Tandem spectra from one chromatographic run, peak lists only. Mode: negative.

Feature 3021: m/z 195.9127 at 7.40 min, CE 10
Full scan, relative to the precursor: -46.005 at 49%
**tall** 194.9077

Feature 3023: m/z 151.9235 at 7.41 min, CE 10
**tall** 118.5714

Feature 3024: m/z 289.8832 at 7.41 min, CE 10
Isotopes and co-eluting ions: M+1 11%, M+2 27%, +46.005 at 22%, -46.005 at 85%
**tall** 191.9073; 203.9022; 207.8626; 209.8724; 229.8829; 234.1102; 236.1037; 245.8589
**medium** 95.8538

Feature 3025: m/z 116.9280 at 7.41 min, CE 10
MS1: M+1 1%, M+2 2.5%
**tall** 99.9254; 116.9283
**medium** 100.9269

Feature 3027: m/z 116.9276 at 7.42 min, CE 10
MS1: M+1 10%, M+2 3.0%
**tall** 99.0761; 99.9251; 103.9779; 108.8797; 116.9264
**medium** 101.0961; 106.0935; 109.0195; 112.0532

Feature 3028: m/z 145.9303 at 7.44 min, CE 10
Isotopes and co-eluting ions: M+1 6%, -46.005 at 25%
**tall** 105.0314

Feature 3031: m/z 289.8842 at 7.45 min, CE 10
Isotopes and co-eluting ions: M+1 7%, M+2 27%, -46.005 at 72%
**tall** 162.8916; 209.8748; 227.8840; 245.8593; 247.8367; 271.8700; 278.1005
**medium** 245.8508

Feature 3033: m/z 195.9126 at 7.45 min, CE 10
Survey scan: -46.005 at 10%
**tall** 108.9579

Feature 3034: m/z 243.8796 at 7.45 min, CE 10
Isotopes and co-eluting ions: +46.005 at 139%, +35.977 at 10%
**tall** 213.8741; 227.8317

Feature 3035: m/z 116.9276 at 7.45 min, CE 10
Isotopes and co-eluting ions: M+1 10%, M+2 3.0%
**tall** 99.9231; 116.9256; 116.9296

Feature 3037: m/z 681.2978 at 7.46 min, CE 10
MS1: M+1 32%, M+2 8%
**tall** 681.2971
**medium** 508.8292; 509.2214
**short** 113.9635; 114.9605; 139.0080; 228.9113; 334.9237; 395.8058; 441.5297; 514.0591; 516.3416; 528.7721; 652.5353

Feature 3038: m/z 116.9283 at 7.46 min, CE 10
**tall** 116.9288
**medium** 99.9241; 102.6203

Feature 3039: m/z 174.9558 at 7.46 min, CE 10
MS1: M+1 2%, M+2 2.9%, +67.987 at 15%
**tall** 130.9668; 146.9552; 146.9610; 174.9571

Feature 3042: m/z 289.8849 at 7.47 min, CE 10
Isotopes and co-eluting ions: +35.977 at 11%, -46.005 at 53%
**tall** 166.9913; 253.9202

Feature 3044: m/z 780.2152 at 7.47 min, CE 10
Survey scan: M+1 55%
**tall** 780.2098
**medium** 301.0339; 302.0352; 358.0287; 401.0890; 416.2471; 461.0668; 563.1462; 633.1694; 634.1375; 651.1513; 651.1681; 736.7833; 737.2345

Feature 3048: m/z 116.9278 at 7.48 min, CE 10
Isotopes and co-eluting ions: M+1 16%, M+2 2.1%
**tall** 116.9269

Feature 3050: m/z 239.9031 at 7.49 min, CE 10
**tall** 109.9344; 131.8994; 149.9093; 174.9583; 181.1585; 197.1552
**medium** 145.8923; 148.9006; 222.8659

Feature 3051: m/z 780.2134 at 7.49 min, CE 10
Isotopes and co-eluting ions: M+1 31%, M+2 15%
**tall** 567.0942; 780.2144
**medium** 162.8923; 172.9590; 343.0417; 371.0376; 479.0929; 521.0992; 608.6628; 624.0311; 637.4486; 652.9241; 714.5771; 744.5947

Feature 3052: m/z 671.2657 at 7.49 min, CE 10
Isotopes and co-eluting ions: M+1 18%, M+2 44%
**tall** 449.7723; 535.6734; 671.2634

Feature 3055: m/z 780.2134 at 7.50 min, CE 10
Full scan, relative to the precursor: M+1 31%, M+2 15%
**tall** 780.2142
**medium** 274.9874; 286.0306; 403.9715; 573.7389; 736.5536; 750.0552; 754.7964
**short** 521.0964; 652.6557; 737.6063

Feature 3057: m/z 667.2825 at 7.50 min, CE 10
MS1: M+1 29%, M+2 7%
**tall** 667.2818
**medium** 190.9082; 300.1719; 348.0490; 361.0257; 485.7814; 493.4178; 495.2054; 497.5268; 538.2346; 541.4240; 553.4108; 579.2775; 660.4784

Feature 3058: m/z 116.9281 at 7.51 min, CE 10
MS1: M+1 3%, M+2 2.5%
**tall** 86.0497; 99.9244; 101.9223; 116.9257

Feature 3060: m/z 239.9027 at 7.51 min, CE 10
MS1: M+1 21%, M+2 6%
**tall** 151.9218; 174.9603
**medium** 148.8966; 149.9098; 172.8598

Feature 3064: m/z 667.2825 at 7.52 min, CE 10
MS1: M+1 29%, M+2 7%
**tall** 667.2817
**medium** 101.0597; 537.2163
**short** 185.8711; 389.9541; 411.1483; 425.1590; 445.7739; 446.7691; 495.2063; 538.2131; 579.2739; 621.2791; 624.6947

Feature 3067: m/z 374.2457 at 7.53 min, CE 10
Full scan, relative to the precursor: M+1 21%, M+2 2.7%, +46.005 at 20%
**tall** 374.2455
**short** 93.8599; 124.0057; 207.1428; 232.1081; 259.8307; 273.1732; 290.1884; 305.9200

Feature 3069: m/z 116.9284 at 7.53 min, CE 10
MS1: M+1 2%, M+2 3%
**tall** 82.1864; 99.9257; 116.9291

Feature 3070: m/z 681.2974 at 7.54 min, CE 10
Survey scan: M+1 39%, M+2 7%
**tall** 681.2915
**medium** 102.0850; 174.9566; 356.8922; 370.7343; 432.2261; 478.4425; 509.2343

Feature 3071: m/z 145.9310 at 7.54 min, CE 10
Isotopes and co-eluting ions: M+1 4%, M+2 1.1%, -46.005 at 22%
**tall** 101.1046

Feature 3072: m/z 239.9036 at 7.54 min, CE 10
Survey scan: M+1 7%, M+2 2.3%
**tall** 132.9031; 149.9063; 150.9137; 223.2702
**medium** 151.9008; 151.9255; 218.1433

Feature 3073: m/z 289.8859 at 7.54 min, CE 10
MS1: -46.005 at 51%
**tall** 100.9299; 207.8555; 218.9852; 243.8862; 245.8921

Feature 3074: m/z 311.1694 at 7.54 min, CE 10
**tall** 171.0039; 185.0320; 233.8627; 249.8121; 311.1664
**medium** 211.0523; 227.8755; 242.9430; 265.8284

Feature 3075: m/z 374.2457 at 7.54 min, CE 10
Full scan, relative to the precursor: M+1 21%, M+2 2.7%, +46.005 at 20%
**tall** 374.2456
**short** 232.1061; 232.1140; 290.1990

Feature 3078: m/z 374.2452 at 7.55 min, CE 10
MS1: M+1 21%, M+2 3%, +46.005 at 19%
**tall** 374.2447
**medium** 232.1102
**short** 162.9034; 192.8770; 231.1159; 233.1110; 273.9032; 289.1740; 290.1873; 292.2888; 316.1664; 318.1793; 318.1989; 358.2074

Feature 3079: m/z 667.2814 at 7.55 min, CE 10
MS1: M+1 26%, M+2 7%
**tall** 667.2764
**medium** 377.7307; 455.1956; 458.7486; 579.2527; 579.2807; 621.2992; 625.2412
**short** 101.0628

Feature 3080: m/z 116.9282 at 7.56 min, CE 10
**tall** 116.9296

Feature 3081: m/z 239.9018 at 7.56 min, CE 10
**tall** 130.0855; 130.9671; 132.8980; 149.8984; 153.9292; 218.0477; 225.1426

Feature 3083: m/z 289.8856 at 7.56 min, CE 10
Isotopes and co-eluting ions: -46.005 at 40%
**tall** 117.9307; 162.0321; 227.8889

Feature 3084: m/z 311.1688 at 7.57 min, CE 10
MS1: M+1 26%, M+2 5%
**tall** 159.8906; 200.8827; 311.1671
**medium** 50.0273; 133.8800; 174.9601; 223.8804; 251.1099; 265.8242

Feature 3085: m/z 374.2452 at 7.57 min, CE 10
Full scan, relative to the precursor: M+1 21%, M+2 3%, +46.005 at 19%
**tall** 374.2454
**medium** 317.1707
**short** 124.0798; 218.8748; 232.1063; 232.1131; 272.1785; 273.1797; 289.1790; 290.1831; 290.1957; 318.1798; 352.2071; 364.7123

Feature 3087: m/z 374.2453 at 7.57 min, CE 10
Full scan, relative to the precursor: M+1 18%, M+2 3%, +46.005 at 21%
**tall** 374.2465
**medium** 114.1362; 213.2726; 290.1855; 325.1990
**short** 79.0607; 148.1523; 150.0647; 155.9674; 162.9035; 213.9854; 230.7521; 308.1358; 327.0567

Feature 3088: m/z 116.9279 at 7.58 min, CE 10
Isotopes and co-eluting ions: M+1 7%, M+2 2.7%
**tall** 99.9262

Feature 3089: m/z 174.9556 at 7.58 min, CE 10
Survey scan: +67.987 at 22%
**tall** 146.9610; 148.1386

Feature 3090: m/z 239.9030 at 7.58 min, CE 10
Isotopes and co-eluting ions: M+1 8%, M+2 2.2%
**tall** 86.9769; 149.9119; 151.8971; 191.1523

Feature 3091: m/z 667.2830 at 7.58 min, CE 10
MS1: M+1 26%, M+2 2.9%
**tall** 108.9928; 176.0924; 502.1566; 620.7916; 667.2769
**medium** 509.2485

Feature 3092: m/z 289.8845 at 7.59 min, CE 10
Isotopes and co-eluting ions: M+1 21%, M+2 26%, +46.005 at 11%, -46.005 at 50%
**tall** 155.9495; 157.8771

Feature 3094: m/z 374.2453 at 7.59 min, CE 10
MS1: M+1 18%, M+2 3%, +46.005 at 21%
**tall** 263.8846; 374.2460
**medium** 125.0979; 151.9233; 232.1157; 243.8399; 245.0364; 273.1765; 309.8606

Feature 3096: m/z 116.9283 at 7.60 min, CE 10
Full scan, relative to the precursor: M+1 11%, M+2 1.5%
**tall** 57.9062; 99.9238; 116.9299
**medium** 71.9258; 97.9912; 100.9252

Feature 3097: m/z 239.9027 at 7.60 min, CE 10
**tall** 147.8958; 149.8912; 149.9057; 150.9146

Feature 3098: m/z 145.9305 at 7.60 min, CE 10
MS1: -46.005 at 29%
**tall** 51.2781

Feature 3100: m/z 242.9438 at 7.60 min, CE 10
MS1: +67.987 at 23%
**tall** 116.9268; 156.8900; 225.7953

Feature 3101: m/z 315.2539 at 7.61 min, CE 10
**tall** 272.8803; 315.2507
**medium** 227.0600; 271.8768

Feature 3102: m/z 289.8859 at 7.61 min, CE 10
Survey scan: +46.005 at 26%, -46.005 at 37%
**tall** 165.8716; 226.8800; 245.8653; 271.8724
**medium** 226.8652

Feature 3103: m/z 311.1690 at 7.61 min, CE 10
**tall** 174.8637; 311.1673
**medium** 130.9672; 149.8692; 160.8587; 267.1045; 267.8231

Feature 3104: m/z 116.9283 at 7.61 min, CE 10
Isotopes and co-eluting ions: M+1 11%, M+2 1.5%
**tall** 116.9283
**medium** 99.9253; 110.5326

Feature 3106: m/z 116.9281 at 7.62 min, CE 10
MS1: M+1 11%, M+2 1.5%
**tall** 50.0706; 87.9648; 98.0057; 99.0772; 99.9258; 116.9278
**medium** 93.8780; 111.0350

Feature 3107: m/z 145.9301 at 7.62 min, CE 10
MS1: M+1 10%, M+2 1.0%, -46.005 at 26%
**tall** 77.2536

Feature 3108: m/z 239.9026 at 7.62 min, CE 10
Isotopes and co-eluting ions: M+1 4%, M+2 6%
**tall** 102.9550; 132.0376; 149.9093; 203.8322

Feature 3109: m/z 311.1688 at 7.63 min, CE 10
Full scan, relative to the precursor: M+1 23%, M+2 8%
**tall** 79.9570; 135.8764; 174.9571; 183.0119; 311.1660
**medium** 130.9570; 131.0598; 131.9723; 159.8931; 224.0865; 265.8307

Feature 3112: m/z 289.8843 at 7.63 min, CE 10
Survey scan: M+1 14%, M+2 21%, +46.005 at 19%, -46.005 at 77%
**tall** 102.9482; 225.8736; 227.0781; 245.8670

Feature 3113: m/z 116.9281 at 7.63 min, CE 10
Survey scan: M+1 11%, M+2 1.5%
**tall** 99.9301; 116.9298
**medium** 116.9255

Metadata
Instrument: Waters SYNAPT G2-S
